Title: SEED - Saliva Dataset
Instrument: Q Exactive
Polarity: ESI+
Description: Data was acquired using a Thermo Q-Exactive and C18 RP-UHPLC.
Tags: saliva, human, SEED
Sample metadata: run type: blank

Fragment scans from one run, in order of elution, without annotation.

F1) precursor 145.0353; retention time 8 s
84.960 <999>; 97.008 <44>; 102.970 <241>; 120.981 <140>; 121.966 <57>; 122.019 <566>

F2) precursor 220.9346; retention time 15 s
90.977 <999>; 104.107 <314>; 179.991 <164>; 198.001 <172>; 216.013 <48>

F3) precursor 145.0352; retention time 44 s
56.965 <41>; 84.960 <999>; 97.008 <55>; 102.970 <276>; 120.981 <137>; 121.966 <53>; 122.019 <693>

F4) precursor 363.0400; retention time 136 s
60.938 <52>; 84.960 <75>; 127.078 <61>; 195.232 <79>; 208.039 <133>; 223.932 <69>; 226.051 <98>; 249.800 <65>; 292.334 <65>; 335.049 <355>; 353.060 <999>; 363.043 <396>

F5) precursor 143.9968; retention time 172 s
56.965 <74>; 70.013 <47>; 79.018 <372>; 84.960 <999>; 88.023 <261>; 102.970 <252>; 120.024 <61>; 120.981 <132>; 121.966 <49>; 122.019 <348>

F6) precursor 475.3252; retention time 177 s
70.065 <190>; 111.075 <17>; 231.250 <19>; 279.133 <30>; 475.325 <999>

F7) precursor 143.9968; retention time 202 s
56.965 <135>; 70.013 <90>; 79.018 <805>; 84.960 <999>; 88.023 <562>; 97.007 <44>; 102.970 <261>; 120.024 <67>; 120.981 <128>; 121.966 <70>; 122.019 <393>

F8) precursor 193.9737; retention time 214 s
58.066 <351>; 107.049 <53>; 135.044 <999>

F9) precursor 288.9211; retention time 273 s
82.006 <67>; 84.960 <78>; 89.060 <76>; 90.977 <999>; 123.142 <59>; 237.909 <112>; 242.907 <119>; 280.772 <82>; 282.699 <69>

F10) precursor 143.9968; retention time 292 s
56.965 <129>; 70.013 <131>; 79.018 <999>; 84.960 <235>; 88.023 <672>; 102.970 <60>; 121.966 <89>; 122.019 <139>

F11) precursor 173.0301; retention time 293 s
99.003 <101>; 122.019 <581>; 130.966 <42>; 132.004 <173>; 148.977 <100>; 149.941 <97>; 150.014 <999>

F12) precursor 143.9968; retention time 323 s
56.965 <126>; 70.013 <125>; 79.018 <999>; 84.960 <179>; 88.023 <634>; 102.970 <52>; 121.966 <211>; 122.019 <104>
